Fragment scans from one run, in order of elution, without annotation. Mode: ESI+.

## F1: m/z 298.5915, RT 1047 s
100.082 11
156.083 12
165.178 63
191.084 56
199.021 49
225.084 73
240.146 11
251.145 16
257.209 75
268.209 96
278.334 55
281.116 100
290.991 21

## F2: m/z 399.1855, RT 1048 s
130.157 17
147.063 9
193.928 9
198.909 22
199.111 23
217.000 10
224.970 11
228.177 11
253.037 8
259.136 17
271.101 18
286.242 9
296.151 17
298.193 15
299.127 100
310.303 13
311.275 62
319.202 12
329.176 11
339.239 12
341.282 23
342.169 12
353.183 15
354.147 16
355.243 9
379.292 12
380.235 28
381.190 15

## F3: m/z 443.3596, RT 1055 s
159.148 25
161.189 33
189.096 30
195.242 24
197.001 23
255.143 46
261.087 100
262.834 24
271.124 24
306.784 90
308.753 23
311.263 55
359.162 25
364.366 22
367.307 23
383.235 36
385.332 57
397.341 43
398.314 24
399.196 57
401.196 24
405.243 40
412.209 24
423.358 32
424.334 22
425.199 88
427.200 52
441.340 50

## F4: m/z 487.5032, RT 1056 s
195.058 22
217.129 21
219.170 33
264.043 37
277.103 27
292.043 20
305.093 100
321.149 23
331.303 23
338.762 33
344.142 23
359.396 23
367.150 23
373.187 56
401.011 20
419.263 24
420.848 23
423.182 31
429.264 42
441.115 35
445.270 20
447.209 20
465.108 25
467.679 19
468.296 32
469.296 33
470.418 32
471.287 83

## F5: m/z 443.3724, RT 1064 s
147.085 25
214.161 23
231.084 27
243.003 28
261.040 35
290.061 22
306.871 57
311.249 34
312.943 22
328.084 25
330.970 25
357.072 25
369.243 37
374.389 25
382.206 27
383.265 38
385.255 54
391.928 35
397.248 100
398.281 25
398.862 22
401.147 41
406.198 22
424.262 57
425.292 81
426.234 28
427.223 46
441.345 26

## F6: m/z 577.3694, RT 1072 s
263.108 5
265.250 7
296.266 9
393.272 6
519.228 6
531.285 14
532.201 4
533.975 4
541.256 5
547.414 5
554.845 5
556.038 5
557.431 5
558.502 22
558.775 6
559.239 9
559.529 9
560.323 7
573.200 5
575.349 100

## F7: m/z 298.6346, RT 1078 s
111.114 13
135.021 60
180.084 25
186.003 37
196.934 42
217.272 20
229.053 15
237.126 29
240.147 23
257.178 83
263.175 43
267.147 20
271.025 38
273.772 37
278.866 46
279.221 57
279.928 80
280.216 41
281.036 63
281.175 14
287.209 17
294.300 100
294.731 16
296.022 54

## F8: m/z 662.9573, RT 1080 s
218.136 8
336.136 100
337.131 20
354.105 10
434.949 6
449.251 36
450.242 6
481.233 8
495.241 33
496.281 20
543.387 19
544.336 5
549.273 81
550.245 20
551.245 91
551.458 13
552.227 31
552.408 6
607.256 59
608.269 15
621.397 6
622.148 5
634.755 5
643.340 8
644.706 10
645.580 7
653.940 7
661.427 13

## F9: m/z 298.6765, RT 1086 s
125.141 11
142.980 20
145.022 24
159.178 15
161.052 9
179.959 34
182.115 24
194.964 34
203.147 13
207.116 51
229.209 28
239.084 42
242.053 15
250.772 24
252.147 11
257.022 60
260.084 11
268.147 28
273.771 16
277.866 22
279.030 31
279.242 100
279.718 21
280.088 27
281.084 28
281.741 14
282.959 31
283.300 56

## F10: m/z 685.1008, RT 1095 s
282.291 5
429.011 17
430.065 5
640.261 5
648.638 6
666.649 100
666.998 6
667.647 39
668.609 23

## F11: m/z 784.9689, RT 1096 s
503.116 38
511.269 56
515.210 39
535.178 35
580.709 35
594.273 37
700.805 36
705.646 35
707.518 58
721.598 34
724.479 32
732.960 42
737.267 36
739.786 32
740.341 35
746.397 30
748.022 29
762.304 43
762.710 28
763.027 31
765.232 29
765.470 100
766.102 50
766.471 38
767.383 57
767.633 38
770.573 57
770.870 53

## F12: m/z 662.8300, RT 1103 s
336.132 18
337.112 6
495.179 15
496.167 5
543.351 100
544.287 20
545.378 4
549.286 22
550.247 5
551.234 36
552.275 11
583.221 5
607.292 15
608.310 8

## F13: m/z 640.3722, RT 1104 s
196.027 100
214.135 88
484.492 35
488.834 33
519.771 35
527.252 96
530.823 45
541.051 59
541.996 29
561.225 43
575.938 32
581.107 42
594.630 48
603.656 37
605.100 65
610.945 41
611.898 30
612.375 38
612.929 45
616.169 39
617.574 38
620.549 39
621.089 89
622.125 43
622.320 41
623.087 32
624.009 56
626.144 34

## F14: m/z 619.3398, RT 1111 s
499.351 100
500.344 21
521.664 4
539.232 11
563.835 4

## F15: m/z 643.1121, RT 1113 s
196.108 62
198.173 66
214.089 53
323.928 56
468.898 60
514.026 60
527.360 68
542.629 75
550.952 99
551.947 100
552.842 52
564.225 59
581.428 54
595.367 70
595.592 67
597.671 59
597.890 67
600.294 93
601.176 58
619.328 83
619.894 62
621.672 100
623.217 65
625.150 72
627.253 54
629.959 75
637.786 65
639.616 62

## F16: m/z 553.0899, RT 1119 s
361.879 100
362.831 17
455.108 10
471.265 9
471.652 7
472.967 10
473.309 11
482.388 8
491.060 18
491.452 12
491.742 14
492.164 12
492.722 21
493.130 17
493.541 9
493.723 9
494.185 28
494.579 12
494.814 9
495.216 15
495.673 9
499.493 8
511.022 9
514.335 9
522.470 10
523.093 17
523.462 22
535.150 8

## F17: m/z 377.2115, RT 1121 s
105.042 8
157.121 22
159.057 11
171.085 14
173.209 8
180.984 12
183.111 9
185.121 7
195.167 9
197.172 23
210.144 10
225.072 8
226.118 8
249.165 18
250.177 9
251.149 100
252.079 22
253.185 24
254.169 7
265.146 9
280.033 8
291.117 13
320.085 12
332.885 16
347.901 7
358.930 8
359.203 9
361.122 9

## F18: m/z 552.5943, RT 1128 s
361.854 100
362.826 11
455.241 8
471.576 7
490.575 8
490.848 13
491.365 9
491.770 9
492.334 24
492.955 9
493.247 7
493.538 18
493.841 16
494.485 10
495.150 15
496.442 9
497.733 7
498.144 9
504.847 8
512.958 8
519.098 7
522.690 8
523.014 12
523.472 15
523.786 7
534.226 12
535.179 9
550.837 10

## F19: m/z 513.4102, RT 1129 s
434.228 41
455.247 88
477.723 41
485.710 45
487.033 66
487.410 47
488.188 47
489.977 67
491.076 87
491.374 68
492.483 55
492.959 45
493.393 54
493.768 54
494.011 41
494.453 100
495.919 47
496.205 61
496.829 50
497.826 71
504.208 41
504.480 58
505.153 47
505.358 70
506.236 48
506.711 70
508.282 63
511.741 49

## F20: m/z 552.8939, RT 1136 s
361.867 100
362.801 10
363.774 7
471.663 7
472.861 6
479.102 7
491.113 12
491.666 9
491.935 13
492.279 10
492.567 8
492.808 11
494.038 7
494.579 12
495.219 17
496.880 8
498.068 6
500.116 11
501.464 6
502.396 6
508.578 6
509.483 10
523.326 16
523.724 29
524.127 11
534.127 12
534.341 8
538.553 6

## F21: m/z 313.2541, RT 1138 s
165.175 19
169.114 20
175.022 13
185.135 16
209.084 13
211.095 50
213.020 20
225.127 17
227.092 68
228.096 42
229.210 15
241.084 12
249.129 19
251.965 27
252.277 14
253.163 15
254.086 12
256.996 15
267.135 88
267.976 15
276.945 12
279.177 23
283.784 19
285.768 19
293.137 12
295.014 50
296.271 100
297.014 14

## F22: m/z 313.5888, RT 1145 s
109.106 13
145.108 15
159.105 13
169.077 9
171.081 10
175.024 16
185.106 15
189.178 13
197.087 13
212.066 15
215.067 10
225.119 23
226.936 14
227.171 55
228.187 26
229.088 11
231.038 21
239.068 11
241.189 17
253.146 18
254.257 22
257.074 30
267.124 100
268.028 9
268.262 10
295.118 53
296.210 45
298.030 10

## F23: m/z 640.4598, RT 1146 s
186.081 24
196.059 100
213.937 11
214.113 7
345.235 6
426.997 25
427.270 16
445.179 4
448.334 4
472.928 8
509.084 9
526.716 12
527.187 34
527.301 8
537.118 13
548.929 11
550.460 8
575.616 4
591.615 12
599.835 6
611.741 7
612.214 7
613.303 7
621.022 14
621.399 16
623.305 6
624.245 6
635.928 5

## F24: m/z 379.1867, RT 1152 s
128.018 42
133.137 25
143.054 54
157.145 84
159.000 60
159.181 83
169.002 25
171.026 51
186.076 39
187.097 48
195.807 26
201.089 31
210.991 26
213.166 36
215.178 27
225.084 30
226.109 34
227.034 26
237.241 69
239.093 42
253.216 100
254.210 34
281.191 46
285.123 26
295.212 98
309.202 55
324.330 24
337.258 26

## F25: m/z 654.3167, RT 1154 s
186.162 15
196.140 43
197.897 7
210.092 100
211.084 8
214.158 37
228.118 27
282.023 9
314.022 13
395.366 10
423.209 11
442.205 12
445.064 37
456.303 5
457.085 35
462.866 7
495.241 8
523.647 17
527.318 7
541.296 7
543.115 6
552.678 7
593.429 6
609.428 9
613.806 10
633.772 8
638.945 14
648.521 5

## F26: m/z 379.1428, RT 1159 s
133.057 26
142.960 24
145.081 43
149.177 34
157.118 50
159.086 62
173.063 55
175.146 26
185.098 41
188.178 31
197.154 39
208.991 34
213.084 37
226.962 32
227.174 54
251.193 27
253.174 85
255.101 46
269.090 49
281.136 57
293.133 71
295.146 100
307.196 45
309.196 55
332.022 25
334.111 41
337.177 41
341.241 45

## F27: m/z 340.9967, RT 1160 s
109.142 35
135.116 22
137.147 23
176.980 87
183.961 34
200.959 70
229.115 43
238.928 69
243.023 20
253.960 31
257.210 21
265.200 87
267.116 23
285.147 31
293.021 28
295.209 45
296.023 42
298.213 29
299.946 74
303.178 17
311.013 96
312.252 40
312.741 91
321.118 37
321.318 26
322.147 88
324.271 100
324.897 56

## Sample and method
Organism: Fungi
Acquired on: amaZon X
Preparation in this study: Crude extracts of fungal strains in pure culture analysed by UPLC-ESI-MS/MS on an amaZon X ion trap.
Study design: Crude extracts of many fungal strains isolated from plant root endosphere were profiled by UPLC-ESI-MS/MS for chemotaxonomy. Each run is a different strain in pure culture.
Run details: method: UPLC-ESI-MS/MS, amaZon X; material: crude extract of pure fungal culture; setting: root endosphere isolate
Data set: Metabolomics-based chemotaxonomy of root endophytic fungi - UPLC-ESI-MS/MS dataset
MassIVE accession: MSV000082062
